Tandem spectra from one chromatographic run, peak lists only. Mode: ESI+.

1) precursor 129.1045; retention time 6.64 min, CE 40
INTENSE at m/z 129.1046.
MODERATE at m/z 111.0814.
FAINT at m/z 101.0697; 100.0938; 98.0781; 57.0525; 126.0884.

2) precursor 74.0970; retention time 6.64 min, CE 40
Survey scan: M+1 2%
INTENSE at m/z 74.0970.
FAINT at m/z 57.4283; 57.3224.

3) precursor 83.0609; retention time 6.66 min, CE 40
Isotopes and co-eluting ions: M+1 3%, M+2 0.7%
INTENSE at m/z 51.2394; 72.8991; 61.3531; 55.0553; 52.9634.

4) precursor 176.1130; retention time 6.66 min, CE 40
INTENSE at m/z 129.1047.
MODERATE at m/z 111.0812.
FAINT at m/z 176.1131; 140.0794; 98.0784.

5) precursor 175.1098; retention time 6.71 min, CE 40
INTENSE at m/z 128.1012.
MODERATE at m/z 131.9770; 133.8435; 139.8436.

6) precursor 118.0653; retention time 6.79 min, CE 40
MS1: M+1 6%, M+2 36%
INTENSE at m/z 56.5484; 71.1476; 73.7057; 61.9250; 100.5316.

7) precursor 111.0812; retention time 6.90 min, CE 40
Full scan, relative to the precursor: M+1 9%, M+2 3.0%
INTENSE at m/z 111.0813.
MODERATE at m/z 101.0695.
FAINT at m/z 57.0527.

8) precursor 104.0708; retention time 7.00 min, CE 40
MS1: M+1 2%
INTENSE at m/z 63.3477; 88.3581.

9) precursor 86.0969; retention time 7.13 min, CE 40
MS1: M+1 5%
INTENSE at m/z 86.0967; 51.2913; 69.7860; 79.1525; 80.7030.
MODERATE at m/z 53.0438.

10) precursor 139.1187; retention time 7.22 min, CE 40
INTENSE at m/z 92.1107.
FAINT at m/z 88.3563; 78.2667; 56.5496; 78.6121; 123.9669; 115.4070.

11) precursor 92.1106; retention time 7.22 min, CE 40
INTENSE at m/z 92.1106.
MODERATE at m/z 71.6172; 54.8977; 75.1339; 56.0131; 63.6597; 62.6381; 56.5489.

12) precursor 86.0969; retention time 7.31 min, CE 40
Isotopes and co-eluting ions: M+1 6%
INTENSE at m/z 64.3845; 75.7578.

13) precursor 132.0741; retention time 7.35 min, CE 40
INTENSE at m/z 86.0970.

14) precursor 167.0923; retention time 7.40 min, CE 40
INTENSE at m/z 88.0581; 120.0838; 115.4089.
MODERATE at m/z 78.6951; 136.9648; 51.8137; 90.3828; 137.4472; 72.7678; 64.5973.

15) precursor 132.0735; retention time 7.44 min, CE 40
INTENSE at m/z 86.0969.

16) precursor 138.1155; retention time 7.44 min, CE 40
INTENSE at m/z 91.1076.
FAINT at m/z 82.0137; 69.8110; 124.9092; 66.1503.

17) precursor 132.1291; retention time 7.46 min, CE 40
INTENSE at m/z 86.0969.

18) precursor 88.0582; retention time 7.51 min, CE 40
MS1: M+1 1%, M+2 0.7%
INTENSE at m/z 88.0582; 59.0602.
MODERATE at m/z 61.3049; 57.5189.

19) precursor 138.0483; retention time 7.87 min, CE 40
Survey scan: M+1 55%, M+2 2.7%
INTENSE at m/z 91.0402; 91.1074; 63.0181.
MODERATE at m/z 138.0485.
FAINT at m/z 91.1136; 89.0427; 73.0840; 92.1110; 61.0025; 89.0248; 109.0506; 75.0138; 57.0527; 79.0132; 128.9804; 60.0445; 56.9509.

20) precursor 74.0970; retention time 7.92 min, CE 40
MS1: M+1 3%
INTENSE at m/z 74.0970.
FAINT at m/z 69.8109.

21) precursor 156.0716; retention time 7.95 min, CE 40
INTENSE at m/z 60.0573; 109.0636; 63.0180; 138.0485.
MODERATE at m/z 107.0659; 156.0719.
FAINT at m/z 91.0403; 77.0281; 78.0679; 89.0556.

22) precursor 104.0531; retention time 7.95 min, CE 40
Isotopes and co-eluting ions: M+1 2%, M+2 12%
INTENSE at m/z 61.0113.
MODERATE at m/z 56.0501.
FAINT at m/z 74.1716; 69.4544; 87.6474; 72.0196; 85.2666; 76.4414; 66.1751.

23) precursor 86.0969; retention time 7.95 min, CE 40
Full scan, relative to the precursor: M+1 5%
INTENSE at m/z 70.0656.
FAINT at m/z 78.2669; 59.7148.

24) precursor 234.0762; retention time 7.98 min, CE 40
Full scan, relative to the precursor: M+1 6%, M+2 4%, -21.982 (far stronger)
INTENSE at m/z 234.0761; 144.9924.
MODERATE at m/z 205.8403; 165.9333.

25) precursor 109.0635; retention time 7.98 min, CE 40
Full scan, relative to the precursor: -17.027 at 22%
INTENSE at m/z 63.0181; 60.0572.
FAINT at m/z 92.3924; 107.2733.

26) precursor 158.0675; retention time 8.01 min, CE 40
INTENSE at m/z 58.0659; 60.0574.
MODERATE at m/z 111.0589; 140.0447; 135.8732; 113.0544.

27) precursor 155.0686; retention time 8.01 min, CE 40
INTENSE at m/z 108.0597; 59.0537; 63.0180; 137.0449.
MODERATE at m/z 59.0603; 108.0672; 60.0572; 138.0487; 62.0147; 106.0623; 57.9922; 70.9672.

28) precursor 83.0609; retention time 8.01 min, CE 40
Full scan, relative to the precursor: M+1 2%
INTENSE at m/z 73.2923; 78.2985; 55.2558; 66.5728.

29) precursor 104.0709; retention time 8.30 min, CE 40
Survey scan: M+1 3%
INTENSE at m/z 69.8135; 61.3625; 52.3156; 86.0609.

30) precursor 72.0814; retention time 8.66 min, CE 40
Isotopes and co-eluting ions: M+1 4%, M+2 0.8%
INTENSE at m/z 55.0549; 72.0814.
MODERATE at m/z 57.0580.
FAINT at m/z 56.0502; 53.0394; 60.6625.

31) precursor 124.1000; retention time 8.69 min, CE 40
INTENSE at m/z 77.0918.
MODERATE at m/z 59.0684.
FAINT at m/z 61.0653.

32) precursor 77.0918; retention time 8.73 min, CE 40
INTENSE at m/z 59.0684.
MODERATE at m/z 77.0919; 61.0651.
FAINT at m/z 57.0528; 69.8128.

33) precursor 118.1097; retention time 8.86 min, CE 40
INTENSE at m/z 72.0814.
MODERATE at m/z 55.0549.

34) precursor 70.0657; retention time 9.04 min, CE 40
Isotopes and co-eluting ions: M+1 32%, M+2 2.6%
INTENSE at m/z 70.0658.
FAINT at m/z 68.0500.

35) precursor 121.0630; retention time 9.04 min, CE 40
INTENSE at m/z 74.0791.

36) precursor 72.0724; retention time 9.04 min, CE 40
INTENSE at m/z 72.0725; 55.0549.
MODERATE at m/z 57.0580.
FAINT at m/z 56.0501; 62.6553; 53.0392; 57.3292.

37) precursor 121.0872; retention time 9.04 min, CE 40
INTENSE at m/z 74.0791.
MODERATE at m/z 121.0875.

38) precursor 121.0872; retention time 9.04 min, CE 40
INTENSE at m/z 75.0762.

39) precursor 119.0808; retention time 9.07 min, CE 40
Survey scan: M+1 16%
INTENSE at m/z 72.0725.
MODERATE at m/z 119.0809.
FAINT at m/z 97.9763.

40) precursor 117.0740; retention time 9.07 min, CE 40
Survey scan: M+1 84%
INTENSE at m/z 71.0691.
MODERATE at m/z 117.0741; 70.0658.
FAINT at m/z 60.9828.

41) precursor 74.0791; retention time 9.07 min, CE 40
INTENSE at m/z 74.0791.
FAINT at m/z 72.0634; 56.0131.

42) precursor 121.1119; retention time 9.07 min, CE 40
INTENSE at m/z 74.0791.

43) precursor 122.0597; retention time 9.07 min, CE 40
INTENSE at m/z 75.0762.

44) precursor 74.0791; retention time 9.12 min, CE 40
INTENSE at m/z 56.0128; 54.9838; 52.0912; 57.0529; 50.6906.

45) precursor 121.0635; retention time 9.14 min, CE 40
INTENSE at m/z 74.0791.

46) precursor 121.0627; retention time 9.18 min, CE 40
INTENSE at m/z 74.0792.

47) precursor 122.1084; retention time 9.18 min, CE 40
INTENSE at m/z 75.0762.

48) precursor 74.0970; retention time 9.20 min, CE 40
INTENSE at m/z 72.0637.

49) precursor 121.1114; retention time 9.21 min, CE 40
INTENSE at m/z 74.0792.

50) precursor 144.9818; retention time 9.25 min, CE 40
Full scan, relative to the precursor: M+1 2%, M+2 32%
INTENSE at m/z 98.0782.
MODERATE at m/z 127.0760.
FAINT at m/z 121.9663; 62.9300; 114.0733; 70.0560; 58.9212.

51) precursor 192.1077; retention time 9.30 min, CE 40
INTENSE at m/z 145.0993; 174.0847; 98.0782.
MODERATE at m/z 130.0677; 127.0761; 101.0698; 156.0735.
FAINT at m/z 192.1084; 57.0527; 80.0217; 157.0822; 103.9644.

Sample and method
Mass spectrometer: Thermo Q Exactive Orbitrap
Sample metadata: material: DMEM with 10% fetal bovine serum; run type: medium control; chromatography: HILIC; SeQuant ZIC-pHILIC 5um polymer, 150x2.1mm; group: VEH
Study: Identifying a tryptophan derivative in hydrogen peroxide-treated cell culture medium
